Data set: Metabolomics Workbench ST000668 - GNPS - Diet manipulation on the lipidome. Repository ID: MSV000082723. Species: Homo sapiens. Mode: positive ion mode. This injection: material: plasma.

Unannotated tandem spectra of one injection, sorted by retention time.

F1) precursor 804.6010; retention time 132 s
strong (>30%): 531.2719 804.5992
medium (5-30%): 531.3840 591.3547 510.3529 531.1637 411.1782
weak (<5%): 397.1993 119.0852 133.0852 307.1165 263.1268 133.0639

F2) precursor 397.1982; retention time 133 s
strong (>30%): 195.1218 377.3263
medium (5-30%): 394.3516 374.3013 133.0858 119.0851 177.1102 151.0958
weak (<5%): 397.1961 352.3169 313.2010

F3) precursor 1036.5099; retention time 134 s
strong (>30%): 716.5485 531.2722
medium (5-30%): 548.2982 503.3035 1036.5010 672.5204
weak (<5%): 615.4551 459.2780 119.0847 397.2000 699.5219

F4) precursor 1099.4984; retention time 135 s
strong (>30%): 569.2271 531.2717 716.5483 548.2964
medium (5-30%): 1036.5052 1099.4961 672.5206 503.3022 397.1994
weak (<5%): 547.2650 615.4512 459.2751 411.1793 716.4489 489.2133

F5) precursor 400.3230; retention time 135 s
strong (>30%): 355.2798
medium (5-30%): 331.2148 313.2030 119.0856
weak (<5%): 373.2595 355.2097 383.2228 333.2167

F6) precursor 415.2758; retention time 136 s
strong (>30%): 355.2814 400.3111 331.2171 313.2050
medium (5-30%): 373.2635 415.2769 373.2257 355.2502 355.2154
weak (<5%): 295.1942 119.0834 349.2265 327.2205

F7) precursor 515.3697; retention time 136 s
strong (>30%): 377.0913 489.2149 433.1526 321.0289
medium (5-30%): 506.2389 147.0200 506.3582 165.0307 515.3696 355.2830
weak (<5%): 400.3065 335.1767 241.0622 493.2094 279.1115 223.0508 437.1495 175.0160 313.2053 489.3593 373.2625 331.2159

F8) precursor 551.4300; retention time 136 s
strong (>30%): 377.0905 489.2149 433.1556 321.0280
medium (5-30%): 534.2830 506.2383 515.3677 119.0851 355.2801 551.4362 331.2145 437.1505 120.0884 493.2100 313.2026 241.0604 335.1749 400.3121 415.3029 381.0873
weak (<5%): 271.2017 279.1181

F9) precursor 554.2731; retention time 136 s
strong (>30%): 377.0900 489.2123 433.1530 321.0294 534.2828
medium (5-30%): 331.2126 506.2424 551.4301 515.3679 313.2031 355.2798 400.3075 506.3587 551.3121 493.2124 489.3465 437.1500 373.2640
weak (<5%): 457.1456 247.1626 551.2324 335.1749

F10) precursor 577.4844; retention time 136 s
strong (>30%): 554.2586 532.2767
medium (5-30%): 119.0853 489.2154 377.0909 433.1527 577.4846 120.0887 321.0269 534.2809
weak (<5%): 263.1245 398.2006 506.2407 133.0646 515.3693 559.4739 551.4297 313.2044 264.1303 331.2139 493.2076 531.2798

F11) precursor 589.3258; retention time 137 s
strong (>30%): 589.3259
medium (5-30%): 554.2573 577.3321 59.0631 532.2751 489.2165
weak (<5%): 577.4806 377.0922 433.1522 398.2039 534.2800 531.2746 263.1267 321.0270 119.0857 515.3658 559.4665 264.1297 506.2462 411.1779 412.1782 551.4203

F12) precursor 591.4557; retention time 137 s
strong (>30%): 589.3253
medium (5-30%): 591.4567 589.4313 554.2581 577.3329 532.2773
weak (<5%): 59.0628 489.2152 339.2516 577.4830 377.0908 433.1559

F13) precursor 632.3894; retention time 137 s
strong (>30%): 628.4971 617.4735
medium (5-30%): 415.2523 632.3934
weak (<5%): 589.3256 133.0859 177.1117 591.4575 102.1282 611.4690

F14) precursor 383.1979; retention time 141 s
strong (>30%): 151.0973 383.1929
medium (5-30%): 377.2660 333.3011 350.3318 119.0861 377.3101
weak (<5%): 377.2038 211.0498 377.0873 147.1174 353.1925 335.0408 119.1028 159.0206 151.1221 147.0805

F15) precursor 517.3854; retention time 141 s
strong (>30%): 151.0964 383.1997 383.3319 377.2686 517.3817
medium (5-30%): 333.3018 377.1953 377.0890 237.1458 350.3204 354.1901 335.0393 303.2338 292.9869 383.2638 147.1197
weak (<5%): 350.3376 301.2169 458.2965 229.1558 377.1537 133.1017

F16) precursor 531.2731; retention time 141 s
strong (>30%): 524.3701 184.0738
medium (5-30%): 531.2726 119.0859 133.0650 506.3578
weak (<5%): 517.3845 397.2039 263.1273

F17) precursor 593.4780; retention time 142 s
strong (>30%): 546.3513 487.2772 540.4446
medium (5-30%): 593.4724 546.4045 341.3034 327.2010
weak (<5%): 558.4550 523.4213 146.9806 576.4674 575.4623

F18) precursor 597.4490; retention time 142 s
strong (>30%): 546.3508 597.4478 593.4734 487.2781 540.4471
medium (5-30%): 546.4031 579.4946 558.4575 575.4628 561.4856 576.4656 341.3068
weak (<5%): 327.1994 593.4115 557.4515 531.2727 523.4192 593.3459 524.3711

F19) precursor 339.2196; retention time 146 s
strong (>30%): 339.2195 300.2928 321.2091
medium (5-30%): 203.0628 321.2403
weak (<5%): 114.9625 337.2000

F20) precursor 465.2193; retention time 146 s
strong (>30%): 339.2218
medium (5-30%): 381.2688 300.2908 357.2312 321.2085 235.1472 331.1489 381.3416
weak (<5%): 381.3030 119.0858 220.1301 363.3585 379.2482 135.1179 256.1157 237.1578 381.2286 362.2345 321.2244

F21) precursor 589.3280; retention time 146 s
strong (>30%): 339.2193 381.2687 59.0631 589.3218
medium (5-30%): 300.2928 235.1460 331.1485 220.1246 321.2126 441.3240 357.2310 399.2775 362.2447 223.1481 382.2730 379.2471 381.3119
weak (<5%): 572.5000 381.2303 237.1689 465.3859 441.2997

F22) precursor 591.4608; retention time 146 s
strong (>30%): 589.4283 591.4562 589.3260 339.2190 381.2657
medium (5-30%): 331.1440 357.2271 235.1523 441.3266 321.2065 300.2888 399.2795
weak (<5%): 465.3754 587.5490 59.0645 220.1245 339.2542 311.2158 465.2215 574.4647 537.4260 574.4458

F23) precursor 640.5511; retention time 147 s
strong (>30%): 617.4718 628.4972
medium (5-30%): 640.5479 415.2523
weak (<5%): 546.3459 611.4717 279.2307 577.4772 628.3521

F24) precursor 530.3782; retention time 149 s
strong (>30%): 501.3752 496.4194
medium (5-30%): 283.1749 530.3770 471.3027 479.3910
weak (<5%): 496.3321 452.3939 239.1495

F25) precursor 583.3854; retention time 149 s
strong (>30%): 219.1747 583.3862
medium (5-30%): 562.3270 501.3761 525.3741 496.4204 530.3782
weak (<5%): 503.2535 471.3028

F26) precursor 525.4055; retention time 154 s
strong (>30%): 184.0739
medium (5-30%): 507.3638 506.3619 185.0764 104.1076
weak (<5%): 125.0004 341.3045 105.1113

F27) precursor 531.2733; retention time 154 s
strong (>30%): 525.3743
medium (5-30%): 531.2745 119.0859 184.0734 524.3694 507.3634 185.0773
weak (<5%): 133.0647 397.2007 506.3633

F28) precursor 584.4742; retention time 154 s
strong (>30%): 546.3526 487.2794 219.1743 220.1776
medium (5-30%): 525.3729 540.4464 584.4720 531.2740
weak (<5%): 341.3054 327.2009 524.3774

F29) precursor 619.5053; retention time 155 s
strong (>30%): 597.4462 546.3523
medium (5-30%): 584.3882 487.2780 557.4589 219.1742 575.4630 220.1765 584.4741 525.3771 339.2500 540.4418 579.4965 403.3576
weak (<5%): 592.4658 562.4958 531.2769 539.4436 595.5492 544.4819 521.4322 561.4814

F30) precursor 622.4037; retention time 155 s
strong (>30%): 619.4873
medium (5-30%): 597.4507 546.3549 622.4025 584.3882 487.2801 557.4567 184.0729
weak (<5%): 592.4856 575.4673 339.2514 540.4460 525.3748 531.2767 584.4747 562.4879 579.5085 220.1763
